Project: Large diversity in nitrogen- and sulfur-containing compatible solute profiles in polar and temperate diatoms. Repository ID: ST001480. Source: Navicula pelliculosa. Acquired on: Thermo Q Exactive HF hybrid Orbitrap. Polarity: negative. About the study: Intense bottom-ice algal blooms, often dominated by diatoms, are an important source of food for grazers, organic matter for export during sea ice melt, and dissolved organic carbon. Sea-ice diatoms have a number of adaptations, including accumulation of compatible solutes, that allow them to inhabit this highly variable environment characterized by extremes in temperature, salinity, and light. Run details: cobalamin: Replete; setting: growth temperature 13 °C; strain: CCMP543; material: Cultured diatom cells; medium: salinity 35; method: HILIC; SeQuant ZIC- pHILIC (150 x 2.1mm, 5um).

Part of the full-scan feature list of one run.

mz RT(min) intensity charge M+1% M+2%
116.933 10.52 1.1e5 - - -
61.115 10.54 4.5e5 - - -
61.005 10.54 2.0e5 - - -
164.035 10.55 9.3e4 - - -
241.012 10.57 4.6e5 - - -
227.426 10.57 2.1e5 - - -
93.008 10.57 1.6e5 - - -
337.906 10.58 3.4e5 - - -
61.009 10.58 1.8e5 - - -
60.974 10.60 1.4e5 - - -
175.061 10.61 2.9e5 - - -
234.135 10.61 2.1e5 - - -
114.935 10.61 2.1e5 - - -
143.107 10.61 1.8e5 - - -
213.074 10.63 2.1e5 - - -
145.051 10.64 6.2e5 - - -
68.013 10.64 4.6e5 - - -
134.035 10.64 3.4e5 - - -
148.051 10.64 3.4e5 - - -
173.045 10.64 1.5e5 - - -
100.039 10.64 1.3e5 - - -
87.044 10.64 1.1e5 - - -
96.976 10.66 5.8e5 - - -
82.040 10.66 5.5e5 - - -
92.024 10.66 4.8e5 - - -
82.029 10.66 4.8e5 - - -
163.062 10.66 4.1e5 - - -
111.055 10.66 2.7e5 - - -
124.051 10.66 2.7e5 - - -
138.066 10.66 2.6e5 - - -
74.024 10.66 2.1e5 - - -
99.019 10.66 2.0e5 - - -
177.078 10.66 1.8e5 - - -
102.055 10.66 1.6e5 - - -
108.056 10.66 1.4e5 - - -
72.992 10.66 1.2e5 - - -
146.072 10.66 1.2e5 - - -
134.960 10.67 2.3e5 - - -
194.905 10.69 5.4e5 - - -
85.028 10.69 1.1e5 - - -
232.925 10.71 3.8e5 - - -
288.121 10.71 1.8e5 - - -
117.928 10.71 1.5e5 - - -
310.903 10.71 1.5e5 - - -
60.967 10.72 5.5e5 - - -
173.957 10.72 4.4e5 - - -
210.931 10.72 1.5e5 - - -
156.943 10.72 1.4e5 - - -
112.039 10.72 1.2e5 - - -
60.957 10.74 3.0e5 - - -
155.946 10.74 1.7e5 - - -
194.939 10.74 1.7e5 - - -
61.115 10.75 5.5e5 - - -
61.005 10.75 3.0e5 - - -
61.004 10.75 2.2e5 - - -
110.035 10.75 2.0e5 - - -
60.869 10.77 5.9e5 - - -
174.954 10.77 3.2e5 - - -
208.934 10.77 3.2e5 - - -
61.027 10.77 2.9e5 - - -
154.061 10.77 2.5e5 - - -
180.958 10.77 2.0e5 - - -
140.965 10.78 2.2e5 - - -
78.966 10.78 1.7e5 - - -
292.892 10.78 1.2e5 - - -
212.938 10.78 1.1e5 - - -
132.983 10.80 1.6e5 - - -
181.014 10.82 2.3e5 - - -
215.033 10.82 9.7e4 - - -
171.011 10.83 2.6e5 - - -
114.935 10.83 1.9e5 - - -
77.968 10.83 1.5e5 - - -
72.008 10.85 1.3e5 - - -
110.024 10.85 1.0e5 - - -
246.930 10.85 9.3e4 - - -
60.973 10.88 1.8e5 - - -
148.961 10.88 1.3e5 - - -
144.056 10.90 1.2e5 - - -
113.023 10.90 9.3e4 - - -
171.067 10.91 4.5e5 - - -
118.040 10.91 4.1e5 - - -
120.056 10.91 4.0e5 - - -
60.947 10.91 3.8e5 - - -
133.051 10.91 3.5e5 - - -
130.040 10.91 3.3e5 - - -
131.035 10.91 3.2e5 - - -
107.043 10.91 3.1e5 - - -
61.027 10.91 2.9e5 - - -
237.124 10.91 2.5e5 - - -
147.067 10.91 2.4e5 - - -
112.039 10.91 9.9e4 - - -
205.159 10.93 5.5e5 - - -
157.051 10.93 3.5e5 - - -
95.024 10.93 2.5e5 - - -
235.954 10.93 1.8e5 - - -
113.035 10.94 2.5e5 - - -
130.050 10.96 2.0e5 - - -
60.869 11.01 4.3e5 - - -
91.058 11.01 1.7e5 - - -
166.022 11.01 1.3e5 - - -
299.098 11.02 1.1e5 - - -
167.043 11.04 3.4e5 - - -
192.087 11.04 2.2e5 - - -
186.078 11.05 1.9e5 - - -
162.067 11.05 1.4e5 - - -
168.015 11.05 1.4e5 - - -
173.046 11.05 1.3e5 - - -
225.034 11.05 1.0e5 - - -
146.024 11.07 1.0e5 - - -
148.952 11.07 8.9e4 - - -
127.050 11.08 6.5e5 - - -
60.967 11.10 6.5e5 - - -
241.012 11.11 2.1e5 - - -
313.113 11.11 1.4e5 - - -
134.960 11.11 1.0e5 - - -
138.066 11.13 1.5e5 - - -
125.035 11.13 1.4e5 - - -
97.040 11.13 1.1e5 - - -
111.019 11.13 1.0e5 - - -
188.056 11.14 6.1e5 - - -
343.136 11.14 4.8e5 - - -
61.036 11.14 2.7e5 - - -
112.998 11.14 1.5e5 - - -
293.007 11.16 1.8e5 - - -
146.071 11.16 1.4e5 - - -
379.121 11.16 1.3e5 - - -
253.039 11.16 1.3e5 - - -
177.078 11.16 1.2e5 - - -
99.019 11.16 1.2e5 - - -
102.055 11.16 1.1e5 - - -
61.010 11.17 2.0e5 - - -
132.040 11.17 1.8e5 - - -
147.067 11.17 1.5e5 - - -
115.003 11.17 1.0e5 - - -
423.172 11.19 4.1e5 - - -
61.027 11.19 3.0e5 - - -
60.957 11.21 2.7e5 - - -
430.162 11.21 2.5e5 - - -
445.155 11.21 2.1e5 - - -
379.134 11.21 1.9e5 - - -
285.185 11.21 8.9e4 - - -
60.980 11.22 3.5e5 - - -
175.047 11.22 2.8e5 - - -
291.009 11.22 1.5e5 - - -
251.062 11.24 3.6e5 - - -
387.137 11.24 1.5e5 - - -
161.056 11.24 1.5e5 - - -
445.140 11.24 1.2e5 - - -
61.004 11.25 2.9e5 - - -
267.040 11.27 1.2e5 - - -
233.052 11.27 1.2e5 - - -
164.071 11.28 1.6e5 - - -
80.916 11.28 1.1e5 - - -
273.057 11.30 1.3e5 - - -
143.107 11.30 1.3e5 - - -
273.045 11.31 1.7e5 - - -
227.429 11.34 2.0e5 - - -
141.001 11.34 1.6e5 - - -
157.012 11.34 8.8e4 - - -
316.125 11.36 2.4e5 - - -
180.957 11.36 1.0e5 - - -
346.056 11.39 6.8e5 - - -
104.034 11.39 2.5e5 - - -
339.904 11.39 1.9e5 - - -
60.974 11.39 1.2e5 - - -
172.957 11.40 6.0e5 - - -
154.947 11.42 3.1e5 - - -
140.965 11.42 1.7e5 - - -
60.978 11.44 3.2e5 - - -
71.013 11.44 1.5e5 - - -
115.075 11.44 1.1e5 - - -
164.035 11.44 1.1e5 - - -
358.136 11.45 4.2e5 - - -
84.008 11.45 1.6e5 - - -
92.024 11.48 5.9e5 - - -
122.035 11.48 5.2e5 - - -
82.029 11.48 5.0e5 - - -
134.035 11.48 4.4e5 - - -
148.050 11.48 4.2e5 - - -
131.035 11.48 4.2e5 - - -
157.051 11.48 4.0e5 - - -
130.040 11.48 3.8e5 - - -
107.024 11.48 3.3e5 - - -
65.997 11.48 3.3e5 - - -
186.078 11.48 3.3e5 - - -
138.066 11.48 2.6e5 - - -
144.056 11.48 2.0e5 - - -
147.067 11.48 1.9e5 - - -
202.003 11.48 1.8e5 - - -
125.035 11.48 1.4e5 - - -
337.063 11.50 1.7e5 - - -
129.038 11.51 2.8e5 - - -
61.115 11.53 5.0e5 - - -
337.051 11.53 2.4e5 - - -
108.019 11.53 1.7e5 - - -
320.011 11.53 1.4e5 - - -
171.011 11.53 1.2e5 - - -
96.056 11.53 1.1e5 - - -
256.096 11.54 4.9e5 - - -
197.022 11.54 4.7e5 - - -
315.081 11.54 4.5e5 - - -
161.045 11.54 4.2e5 - - -
227.426 11.54 2.1e5 - - -
61.010 11.54 1.7e5 - - -
147.042 11.54 1.5e5 - - -
186.025 11.56 3.9e5 - - -
488.163 11.56 3.4e5 - - -
343.995 11.56 1.9e5 - - -
78.958 11.56 1.3e5 - - -
315.069 11.57 3.2e5 - - -
403.149 11.57 2.3e5 - - -
96.008 11.57 1.9e5 - - -
123.901 11.57 1.7e5 - - -
87.019 11.59 1.1e5 - - -
168.027 11.60 6.7e5 - - -
329.031 11.60 3.9e5 - - -
164.011 11.60 2.3e5 - - -
171.011 11.62 1.6e5 - - -
313.053 11.62 1.4e5 - - -
226.018 11.63 1.8e5 - - -
87.044 11.65 1.3e5 - - -
88.003 11.66 1.1e5 - - -
129.018 11.68 1.7e5 - - -
121.040 11.69 1.7e5 - - -
213.074 11.71 1.9e5 - - -
172.062 11.71 1.9e5 - - -
162.067 11.71 1.8e5 - - -
404.105 11.71 1.5e5 - - -
85.028 11.71 1.3e5 - - -
61.115 11.74 5.6e5 - - -
214.048 11.74 5.1e5 - - -
61.005 11.74 2.7e5 - - -
283.637 11.75 7.5e4 - - -
114.935 11.77 2.0e5 - - -
157.011 11.77 1.1e5 - - -
88.039 11.78 4.8e5 - - -
60.957 11.78 2.5e5 - - -
121.051 11.80 4.7e5 - - -
118.040 11.80 4.4e5 - - -
171.067 11.80 3.7e5 - - -
61.998 11.80 2.1e5 - - -
149.046 11.80 1.8e5 - - -
133.040 11.80 1.3e5 - - -
173.957 11.80 8.9e4 - - -
154.011 11.82 2.9e5 - - -
146.072 11.82 1.6e5 - - -
341.109 11.82 1.4e5 - - -
66.009 11.83 2.6e5 - - -
74.024 11.83 2.6e5 - - -
99.019 11.83 1.8e5 - - -
96.056 11.83 1.6e5 - - -
107.043 11.86 3.3e5 - - -
162.067 11.86 2.7e5 - - -
147.067 11.86 2.4e5 - - -
172.010 11.86 2.1e5 - - -
144.056 11.86 1.9e5 - - -
202.073 11.86 1.6e5 - - -
137.035 11.86 1.4e5 - - -
115.003 11.86 1.4e5 - - -
100.985 11.88 2.1e5 - - -
61.006 11.88 1.7e5 - - -
112.998 11.88 1.4e5 - - -
84.008 11.88 1.4e5 - - -
147.029 11.89 6.9e5 - - -
101.023 11.89 5.2e5 - - -
171.015 11.89 4.8e5 - - -
60.978 11.89 2.7e5 - - -
108.019 11.89 1.8e5 - - -
93.008 11.89 1.8e5 - - -
134.071 11.89 1.4e5 - - -
190.073 11.89 1.3e5 - - -
87.044 11.89 1.2e5 - - -
201.078 11.89 1.0e5 - - -
212.003 11.91 1.4e5 - - -
90.009 11.93 2.9e5 - - -
73.028 11.93 1.7e5 - - -
99.008 11.93 9.0e4 - - -
131.035 11.94 3.9e5 - - -
146.035 11.94 1.4e5 - - -
134.960 11.94 1.3e5 - - -
71.013 11.96 1.8e5 - - -
87.008 11.96 1.7e5 - - -
72.008 11.96 1.3e5 - - -
150.066 11.97 3.3e5 - - -
138.066 11.97 1.9e5 - - -
198.078 11.97 1.7e5 - - -
173.046 11.97 1.4e5 - - -
225.089 11.97 1.3e5 - - -
61.115 11.99 5.5e5 - - -
113.023 11.99 1.5e5 - - -
88.003 11.99 1.3e5 - - -
101.060 11.99 1.1e5 - - -
120.056 12.01 5.0e5 - - -
123.055 12.01 3.8e5 - - -
97.040 12.01 2.0e5 - - -
125.035 12.01 1.8e5 - - -
61.027 12.02 3.1e5 - - -
156.942 12.02 1.7e5 - - -
114.935 12.05 1.8e5 - - -
115.039 12.07 1.2e5 - - -
115.075 12.07 1.2e5 - - -
131.082 12.09 1.5e5 - - -
61.010 12.09 1.4e5 - - -
174.088 12.10 1.4e5 - - -
116.934 12.10 8.8e4 - - -
61.017 12.15 4.9e5 - - -
118.040 12.15 4.4e5 - - -
61.017 12.15 4.3e5 - - -
90.009 12.15 2.6e5 - - -
227.427 12.15 1.6e5 - - -
60.982 12.17 6.5e5 - - -
145.051 12.17 6.5e5 - - -
136.051 12.17 4.1e5 - - -
150.066 12.17 3.5e5 - - -
107.043 12.17 3.3e5 - - -
144.056 12.17 2.1e5 - - -
96.056 12.17 1.4e5 - - -
164.035 12.17 1.3e5 - - -
149.046 12.17 1.3e5 - - -
65.013 12.18 7.0e5 - - -
68.013 12.18 5.7e5 - - -
82.029 12.18 4.6e5 - - -
82.040 12.18 3.9e5 - - -
66.009 12.18 3.3e5 - - -
95.024 12.18 3.1e5 - - -
175.061 12.18 3.0e5 - - -
107.024 12.18 2.9e5 - - -
111.019 12.18 2.2e5 - - -
84.008 12.18 1.9e5 - - -
93.008 12.18 1.9e5 - - -
108.056 12.18 1.2e5 - - -
60.869 12.22 5.6e5 - - -
61.115 12.22 5.4e5 - - -
114.935 12.22 1.5e5 - - -
157.015 12.25 6.9e5 - - -
158.008 12.25 4.7e5 - - -
65.997 12.25 2.3e5 - - -
73.028 12.25 1.5e5 - - -
256.068 12.25 1.4e5 - - -
61.027 12.27 3.5e5 - - -
323.029 12.27 3.4e5 - - -
213.074 12.27 2.4e5 - - -
233.052 12.27 1.8e5 - - -
115.039 12.28 1.4e5 - - -
214.080 12.30 2.6e5 - - -
112.998 12.31 1.2e5 - - -
171.012 12.33 2.2e5 - - -
283.637 12.33 9.6e4 - - -
92.049 12.34 2.3e5 - - -
134.981 12.34 1.1e5 - - -
206.163 12.34 1.0e5 - - -
143.107 12.34 8.7e4 - - -
61.998 12.36 1.9e5 - - -
71.013 12.36 1.8e5 - - -
119.060 12.36 1.1e5 - - -
60.979 12.39 2.7e5 - - -
161.046 12.39 8.9e4 - - -
61.005 12.41 2.7e5 - - -
103.003 12.41 2.5e5 - - -
171.067 12.42 5.2e5 - - -
60.957 12.42 3.2e5 - - -
118.040 12.44 6.6e5 - - -
90.009 12.44 4.4e5 - - -
186.078 12.44 3.5e5 - - -
172.062 12.44 2.7e5 - - -
187.062 12.44 2.6e5 - - -
146.072 12.44 2.4e5 - - -
160.051 12.44 2.1e5 - - -
119.024 12.44 1.8e5 - - -
116.024 12.44 1.8e5 - - -
91.021 12.44 1.5e5 - - -
133.040 12.44 1.5e5 - - -
61.016 12.46 2.3e5 - - -
148.961 12.46 2.2e5 - - -
214.933 12.46 8.6e4 - - -
61.027 12.47 3.1e5 - - -
92.024 12.49 6.3e5 - - -
108.019 12.49 5.0e5 - - -
122.035 12.49 3.8e5 - - -
107.024 12.49 3.2e5 - - -
93.008 12.49 2.5e5 - - -
99.019 12.49 2.3e5 - - -
227.429 12.49 1.9e5 - - -
111.019 12.49 1.5e5 - - -
115.003 12.50 2.5e5 - - -
101.060 12.50 1.4e5 - - -
68.013 12.52 5.6e5 - - -
150.066 12.52 5.0e5 - - -
159.067 12.52 3.8e5 - - -
111.055 12.52 3.2e5 - - -
210.059 12.52 2.9e5 - - -
172.976 12.52 2.4e5 - - -
137.035 12.52 2.1e5 - - -
146.035 12.52 1.5e5 - - -
190.974 12.54 1.4e5 - - -
87.019 12.54 9.5e4 - - -
238.949 12.55 1.8e5 - - -
143.107 12.55 9.6e4 - - -
206.163 12.55 8.8e4 - - -
283.042 12.57 2.3e5 - - -
